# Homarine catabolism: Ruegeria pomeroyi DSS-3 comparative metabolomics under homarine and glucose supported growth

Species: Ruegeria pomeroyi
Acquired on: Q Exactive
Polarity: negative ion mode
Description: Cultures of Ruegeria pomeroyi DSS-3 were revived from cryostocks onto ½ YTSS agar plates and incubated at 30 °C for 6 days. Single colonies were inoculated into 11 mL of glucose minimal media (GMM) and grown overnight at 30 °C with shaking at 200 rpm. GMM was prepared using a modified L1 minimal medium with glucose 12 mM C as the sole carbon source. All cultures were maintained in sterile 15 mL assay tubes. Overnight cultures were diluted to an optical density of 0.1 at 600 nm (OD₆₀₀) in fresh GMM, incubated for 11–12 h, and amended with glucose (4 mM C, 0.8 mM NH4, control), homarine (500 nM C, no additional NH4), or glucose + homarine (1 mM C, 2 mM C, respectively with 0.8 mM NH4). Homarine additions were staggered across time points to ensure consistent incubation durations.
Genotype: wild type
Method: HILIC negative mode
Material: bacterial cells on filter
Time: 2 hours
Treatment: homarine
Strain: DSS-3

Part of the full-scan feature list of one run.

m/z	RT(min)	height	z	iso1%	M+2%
100.039	11.56	1.1e5	-	-	-
138.066	11.56	1.0e5	-	-	-
82.029	11.58	2.9e5	-	-	-
293.099	11.58	2.8e5	-	-	-
65.997	11.58	1.7e5	-	-	-
110.035	11.58	1.6e5	-	-	-
123.055	11.58	1.6e5	-	-	-
117.018	11.58	1.3e5	-	-	-
87.044	11.58	1.3e5	-	-	-
124.051	11.58	1.3e5	-	-	-
296.038	11.58	1.3e5	-	-	-
111.055	11.58	1.2e5	-	-	-
157.011	11.58	7.7e4	-	-	-
316.084	11.60	1.9e5	-	-	-
248.973	11.61	1.2e5	-	-	-
156.996	11.61	6.7e4	-	-	-
337.063	11.63	3.3e5	-	-	-
322.008	11.64	7.0e4	-	-	-
61.004	11.64	6.8e4	-	-	-
112.014	11.64	6.5e4	-	-	-
217.083	11.67	1.7e5	-	-	-
80.916	11.67	6.4e4	-	-	-
208.020	11.71	7.8e4	-	-	-
87.019	11.71	6.0e4	-	-	-
105.935	11.71	5.2e4	-	-	-
78.966	11.72	1.7e5	-	-	-
208.934	11.72	1.6e5	-	-	-
341.993	11.72	8.5e4	-	-	-
91.058	11.72	5.6e4	-	-	-
171.067	11.74	1.7e5	-	-	-
129.055	11.74	4.6e4	-	-	-
134.864	11.75	5.4e4	-	-	-
210.931	11.77	7.3e4	-	-	-
173.961	11.77	3.6e4	-	-	-
116.024	11.78	6.9e4	-	-	-
116.034	11.78	6.3e4	-	-	-
103.998	11.78	3.7e4	-	-	-
91.029	11.80	4.3e5	-	-	-
120.056	11.80	2.9e5	-	-	-
118.040	11.80	2.8e5	-	-	-
171.067	11.80	2.4e5	-	-	-
131.035	11.80	2.3e5	-	-	-
121.051	11.80	2.2e5	-	-	-
130.040	11.80	2.1e5	-	-	-
148.051	11.80	1.9e5	-	-	-
163.062	11.80	1.9e5	-	-	-
157.051	11.80	1.6e5	-	-	-
175.062	11.80	1.5e5	-	-	-
107.043	11.80	1.5e5	-	-	-
147.067	11.80	1.4e5	-	-	-
162.066	11.80	1.3e5	-	-	-
198.078	11.80	1.3e5	-	-	-
144.056	11.80	1.3e5	-	-	-
146.071	11.80	1.0e5	-	-	-
149.046	11.80	9.1e4	-	-	-
119.024	11.80	7.4e4	-	-	-
137.035	11.80	6.2e4	-	-	-
202.073	11.80	4.7e4	-	-	-
133.059	11.80	4.3e4	-	-	-
187.024	11.80	3.8e4	-	-	-
74.024	11.82	1.9e5	-	-	-
399.155	11.82	1.0e5	-	-	-
288.909	11.82	5.5e4	-	-	-
110.984	11.82	5.0e4	-	-	-
156.943	11.83	1.8e5	-	-	-
115.075	11.83	1.7e5	-	-	-
214.081	11.83	1.1e5	-	-	-
218.963	11.83	3.4e4	-	-	-
389.126	11.85	1.7e5	-	-	-
125.899	11.85	4.5e4	-	-	-
341.109	11.85	4.3e4	-	-	-
166.061	11.85	3.7e4	-	-	-
486.187	11.87	3.0e5	-	-	-
416.145	11.87	1.9e5	-	-	-
375.131	11.87	1.9e5	-	-	-
355.153	11.87	1.2e5	-	-	-
61.015	11.87	1.1e5	-	-	-
469.197	11.87	8.9e4	-	-	-
108.995	11.87	7.9e4	-	-	-
391.123	11.87	7.3e4	-	-	-
116.958	11.87	3.6e4	-	-	-
707.305	11.88	5.8e4	-	-	-
171.138	11.88	4.6e4	-	-	-
142.050	11.90	3.5e5	-	-	-
289.005	11.90	6.8e4	-	-	-
156.951	11.90	5.3e4	-	-	-
78.918	11.90	5.0e4	-	-	-
473.083	11.90	5.0e4	-	-	-
131.035	11.91	1.8e5	-	-	-
173.082	11.91	6.9e4	-	-	-
187.062	11.91	6.5e4	-	-	-
97.028	11.91	4.9e4	-	-	-
112.014	11.91	3.6e4	-	-	-
110.035	11.93	1.1e5	-	-	-
98.060	11.93	9.8e4	-	-	-
66.009	11.93	8.4e4	-	-	-
305.996	11.95	8.2e4	-	-	-
485.183	11.95	3.5e4	-	-	-
154.011	11.96	1.0e5	-	-	-
80.011	11.96	9.7e4	-	-	-
383.973	11.96	7.5e4	-	-	-
88.039	11.98	2.8e5	-	-	-
300.049	11.98	5.7e4	-	-	-
91.058	11.98	3.5e4	-	-	-
312.899	11.99	1.1e5	-	-	-
336.899	11.99	3.6e4	-	-	-
93.008	12.01	5.0e4	-	-	-
104.034	12.01	4.8e4	-	-	-
113.035	12.03	4.3e4	-	-	-
221.154	12.03	3.4e4	-	-	-
233.924	12.04	2.3e5	-	-	-
61.016	12.04	1.5e5	-	-	-
213.074	12.04	1.3e5	-	-	-
87.019	12.04	4.7e4	-	-	-
146.071	12.06	6.2e4	-	-	-
218.963	12.06	4.6e4	-	-	-
128.009	12.06	4.2e4	-	-	-
202.073	12.06	3.9e4	-	-	-
84.989	12.06	3.5e4	-	-	-
61.017	12.08	2.6e5	-	-	-
370.869	12.09	1.3e5	-	-	-
134.972	12.09	9.9e4	-	-	-
286.912	12.09	8.1e4	-	-	-
130.050	12.09	7.8e4	-	-	-
341.109	12.09	5.0e4	-	-	-
101.034	12.09	3.7e4	-	-	-
254.907	12.11	4.1e4	-	-	-
129.030	12.11	4.0e4	-	-	-
332.884	12.13	8.2e4	-	-	-
296.086	12.13	5.9e4	-	-	-
136.936	12.13	5.4e4	-	-	-
131.082	12.13	5.1e4	-	-	-
210.913	12.13	4.2e4	-	-	-
234.921	12.14	1.7e5	-	-	-
293.891	12.14	9.6e4	-	-	-
157.011	12.14	5.3e4	-	-	-
173.961	12.14	4.0e4	-	-	-
292.892	12.16	4.0e5	-	-	-
294.888	12.16	6.6e4	-	-	-
216.921	12.16	4.7e4	-	-	-
155.946	12.17	2.8e5	-	-	-
171.006	12.17	9.3e4	-	-	-
300.904	12.19	6.7e4	-	-	-
129.018	12.19	6.0e4	-	-	-
211.001	12.19	6.0e4	-	-	-
105.935	12.19	4.7e4	-	-	-
148.051	12.21	2.2e5	-	-	-
234.932	12.21	1.3e5	-	-	-
61.115	12.21	1.1e5	-	-	-
125.035	12.21	6.8e4	-	-	-
72.008	12.21	6.2e4	-	-	-
61.026	12.21	6.1e4	-	-	-
137.035	12.21	5.8e4	-	-	-
77.053	12.22	3.5e5	-	-	-
145.051	12.22	2.9e5	-	-	-
174.961	12.22	1.5e5	-	-	-
235.953	12.22	1.5e5	-	-	-
313.931	12.22	1.3e5	-	-	-
120.037	12.22	1.2e5	-	-	-
100.945	12.22	8.2e4	-	-	-
354.866	12.22	7.1e4	-	-	-
152.046	12.22	5.5e4	-	-	-
194.939	12.24	3.4e5	-	-	-
73.028	12.24	1.8e5	-	-	-
102.026	12.24	1.0e5	-	-	-
61.027	12.24	5.9e4	-	-	-
156.951	12.24	4.4e4	-	-	-
68.995	12.24	3.8e4	-	-	-
177.040	12.26	6.8e4	-	-	-
218.963	12.26	4.3e4	-	-	-
61.016	12.27	2.0e5	-	-	-
95.984	12.27	5.4e4	-	-	-
61.017	12.29	3.2e5	-	-	-
92.049	12.29	8.6e4	-	-	-
210.059	12.29	8.4e4	-	-	-
136.990	12.31	8.3e4	-	-	-
192.997	12.31	6.1e4	-	-	-
213.074	12.32	1.5e5	-	-	-
214.080	12.32	1.4e5	-	-	-
170.009	12.32	7.0e4	-	-	-
167.996	12.34	3.5e5	-	-	-
176.929	12.34	3.9e4	-	-	-
133.040	12.34	3.5e4	-	-	-
145.051	12.36	3.0e5	-	-	-
65.013	12.36	2.5e5	-	-	-
92.024	12.36	2.1e5	-	-	-
136.051	12.36	2.0e5	-	-	-
105.045	12.36	1.9e5	-	-	-
131.035	12.36	1.5e5	-	-	-
157.051	12.36	1.0e5	-	-	-
66.009	12.36	9.3e4	-	-	-
137.035	12.36	7.1e4	-	-	-
175.062	12.36	7.0e4	-	-	-
108.019	12.36	6.7e4	-	-	-
121.040	12.36	6.0e4	-	-	-
157.011	12.36	5.1e4	-	-	-
103.039	12.36	4.0e4	-	-	-
113.035	12.36	3.5e4	-	-	-
189.077	12.37	6.7e4	-	-	-
233.078	12.37	6.3e4	-	-	-
396.957	12.37	5.8e4	-	-	-
90.009	12.37	4.6e4	-	-	-
87.019	12.39	4.9e4	-	-	-
166.995	12.41	1.1e5	-	-	-
61.005	12.41	5.1e4	-	-	-
336.899	12.41	3.7e4	-	-	-
61.017	12.42	2.4e5	-	-	-
195.029	12.42	5.2e4	-	-	-
78.918	12.44	5.3e4	-	-	-
116.959	12.44	4.2e4	-	-	-
171.138	12.46	5.7e4	-	-	-
134.864	12.46	5.0e4	-	-	-
216.921	12.46	5.0e4	-	-	-
103.998	12.47	4.5e4	-	-	-
177.040	12.47	4.5e4	-	-	-
222.915	12.47	4.3e4	-	-	-
275.125	12.47	4.2e4	-	-	-
129.038	12.47	3.6e4	-	-	-
322.886	12.49	3.9e4	-	-	-
117.928	12.50	3.9e4	-	-	-
61.016	12.56	1.5e5	-	-	-
61.026	12.56	5.6e4	-	-	-
61.027	12.56	4.9e4	-	-	-
161.008	12.56	4.7e4	-	-	-
210.913	12.57	4.2e4	-	-	-
129.055	12.57	3.9e4	-	-	-
108.055	12.57	3.5e4	-	-	-
61.036	12.59	9.7e4	-	-	-
113.035	12.59	5.0e4	-	-	-
146.071	12.59	4.6e4	-	-	-
134.071	12.59	4.5e4	-	-	-
156.996	12.61	5.7e4	-	-	-
171.138	12.61	4.1e4	-	-	-
284.268	12.62	6.7e4	-	-	-
136.936	12.62	4.7e4	-	-	-
227.202	12.62	3.6e4	-	-	-
61.017	12.64	1.7e5	-	-	-
389.126	12.64	1.2e5	-	-	-
149.046	12.64	6.7e4	-	-	-
375.131	12.65	2.7e5	-	-	-
391.123	12.65	4.3e4	-	-	-
352.146	12.67	4.3e5	-	-	-
355.154	12.67	8.1e4	-	-	-
473.083	12.67	7.0e4	-	-	-
397.113	12.67	5.7e4	-	-	-
185.003	12.67	4.7e4	-	-	-
481.096	12.69	7.3e4	-	-	-
459.114	12.69	5.5e4	-	-	-
399.155	12.69	5.4e4	-	-	-
137.035	12.69	3.8e4	-	-	-
163.024	12.69	3.8e4	-	-	-
91.058	12.69	3.5e4	-	-	-
416.145	12.71	2.3e5	-	-	-
173.082	12.71	4.7e4	-	-	-
707.305	12.71	4.3e4	-	-	-
181.013	12.71	4.2e4	-	-	-
82.048	12.71	3.6e4	-	-	-
175.024	12.72	6.8e4	-	-	-
374.128	12.72	4.0e4	-	-	-
103.002	12.75	2.0e5	-	-	-
61.026	12.75	5.6e4	-	-	-
415.141	12.75	3.8e4	-	-	-
121.028	12.77	2.5e5	-	-	-
71.013	12.77	5.9e4	-	-	-
134.046	12.77	5.5e4	-	-	-
227.201	12.77	4.6e4	-	-	-
103.998	12.77	4.3e4	-	-	-
74.992	12.77	3.7e4	-	-	-
214.081	12.79	1.2e5	-	-	-
195.939	12.79	3.8e4	-	-	-
61.026	12.80	5.4e4	-	-	-
332.884	12.80	4.5e4	-	-	-
61.017	12.82	1.8e5	-	-	-
108.995	12.82	3.8e4	-	-	-
115.003	12.84	2.6e5	-	-	-
259.022	12.89	8.8e4	-	-	-
89.023	12.89	6.3e4	-	-	-
65.013	12.90	1.7e5	-	-	-
136.051	12.90	1.6e5	-	-	-
186.078	12.90	8.2e4	-	-	-
300.904	12.90	8.1e4	-	-	-
121.040	12.90	6.3e4	-	-	-
108.019	12.90	5.4e4	-	-	-
177.077	12.90	5.2e4	-	-	-
144.056	12.90	5.1e4	-	-	-
96.055	12.90	4.6e4	-	-	-
149.046	12.90	4.5e4	-	-	-
198.078	12.90	3.8e4	-	-	-
148.051	12.92	1.2e5	-	-	-
118.040	12.92	1.0e5	-	-	-
504.084	12.92	7.2e4	-	-	-
93.008	12.92	5.3e4	-	-	-
156.954	12.92	5.0e4	-	-	-
61.005	12.92	4.6e4	-	-	-
152.034	12.92	4.3e4	-	-	-
80.916	12.94	4.3e4	-	-	-
332.884	12.94	3.6e4	-	-	-
235.121	12.95	5.8e4	-	-	-
61.004	12.95	4.2e4	-	-	-
482.102	12.97	2.7e5	-	-	-
240.547	12.97	5.9e4	-	-	-
258.039	12.97	3.4e4	-	-	-
152.985	12.99	1.0e5	-	-	-
72.008	12.99	4.6e4	-	-	-
176.928	12.99	3.5e4	-	-	-
115.075	13.02	1.7e5	-	-	-
116.034	13.02	4.2e4	-	-	-
173.046	13.02	3.7e4	-	-	-
61.017	13.04	1.6e5	-	-	-
214.081	13.04	9.0e4	-	-	-
483.105	13.04	5.6e4	-	-	-
210.913	13.05	4.1e4	-	-	-
526.066	13.05	3.8e4	-	-	-
425.081	13.07	5.5e4	-	-	-
195.939	13.12	4.0e4	-	-	-
87.044	13.14	1.1e5	-	-	-
289.033	13.14	7.0e4	-	-	-
61.002	13.15	6.6e4	-	-	-
221.154	13.15	4.0e4	-	-	-
222.915	13.17	7.3e4	-	-	-
128.034	13.19	2.7e5	-	-	-
196.936	13.24	4.3e4	-	-	-
166.957	13.25	8.9e4	-	-	-
162.959	13.27	1.8e5	-	-	-
122.966	13.27	1.1e5	-	-	-
103.998	13.27	4.3e4	-	-	-
139.974	13.27	3.5e4	-	-	-
100.984	13.29	2.0e5	-	-	-
188.939	13.29	1.1e5	-	-	-
68.994	13.29	4.7e4	-	-	-
226.845	13.29	4.3e4	-	-	-
61.026	13.31	4.5e4	-	-	-
96.976	13.32	3.9e5	-	-	-
173.082	13.32	4.6e4	-	-	-
61.008	13.32	3.9e4	-	-	-
116.034	13.32	3.9e4	-	-	-
61.016	13.34	1.2e5	-	-	-
294.904	13.34	5.2e4	-	-	-
204.913	13.37	7.5e4	-	-	-
61.004	13.37	5.6e4	-	-	-
149.046	13.37	4.2e4	-	-	-
140.985	13.37	3.7e4	-	-	-
322.886	13.39	4.8e4	-	-	-
61.037	13.39	4.1e4	-	-	-
138.019	13.41	8.9e4	-	-	-
144.975	13.42	6.9e4	-	-	-
244.906	13.42	6.0e4	-	-	-
101.034	13.42	4.1e4	-	-	-
116.958	13.42	3.6e4	-	-	-
61.017	13.46	1.7e5	-	-	-
61.026	13.46	4.8e4	-	-	-
228.932	13.49	1.1e5	-	-	-
84.989	13.51	4.6e4	-	-	-
367.036	13.53	3.0e5	1	20	-
200.986	13.54	1.2e5	-	-	-
61.016	13.54	1.1e5	-	-	-
127.050	13.56	4.9e4	-	-	-
163.062	13.58	1.8e5	-	-	-
132.867	13.58	8.0e4	-	-	-
173.082	13.58	5.1e4	-	-	-
183.014	13.58	4.1e4	-	-	-
160.051	13.58	4.1e4	-	-	-
152.034	13.59	3.4e4	-	-	-
389.018	13.61	4.6e4	-	-	-
74.993	13.63	4.1e4	-	-	-
259.022	13.64	3.4e5	-	-	-
191.093	13.64	3.5e4	-	-	-
275.089	13.66	6.4e4	-	-	-
66.009	13.69	4.1e5	-	-	-
148.051	13.69	2.1e5	-	-	-
157.051	13.69	1.7e5	-	-	-
150.066	13.69	1.4e5	-	-	-
149.046	13.69	7.7e4	-	-	-
82.040	13.71	1.8e5	-	-	-
107.043	13.71	1.4e5	-	-	-
97.040	13.71	1.0e5	-	-	-
138.066	13.71	9.6e4	-	-	-
125.035	13.71	9.4e4	-	-	-
129.029	13.71	3.9e4	-	-	-
203.093	13.71	3.6e4	-	-	-
61.007	13.73	4.3e4	-	-	-
226.847	13.74	4.4e4	-	-	-
92.024	13.76	2.2e5	-	-	-
65.013	13.76	2.0e5	-	-	-
111.055	13.76	1.2e5	-	-	-
224.906	13.76	7.8e4	-	-	-
98.035	13.76	4.8e4	-	-	-
112.039	13.76	3.7e4	-	-	-
165.077	13.78	5.5e4	-	-	-
119.060	13.78	3.8e4	-	-	-
61.017	13.79	1.7e5	-	-	-
90.970	13.81	3.9e5	-	-	-
194.905	13.81	2.8e5	-	-	-
112.998	13.81	2.7e5	-	-	-
105.935	13.81	2.3e5	-	-	-
146.045	13.81	1.8e5	-	-	-
72.992	13.81	1.8e5	-	-	-
114.019	13.81	1.3e5	-	-	-
95.024	13.81	1.2e5	-	-	-
99.019	13.81	1.0e5	-	-	-
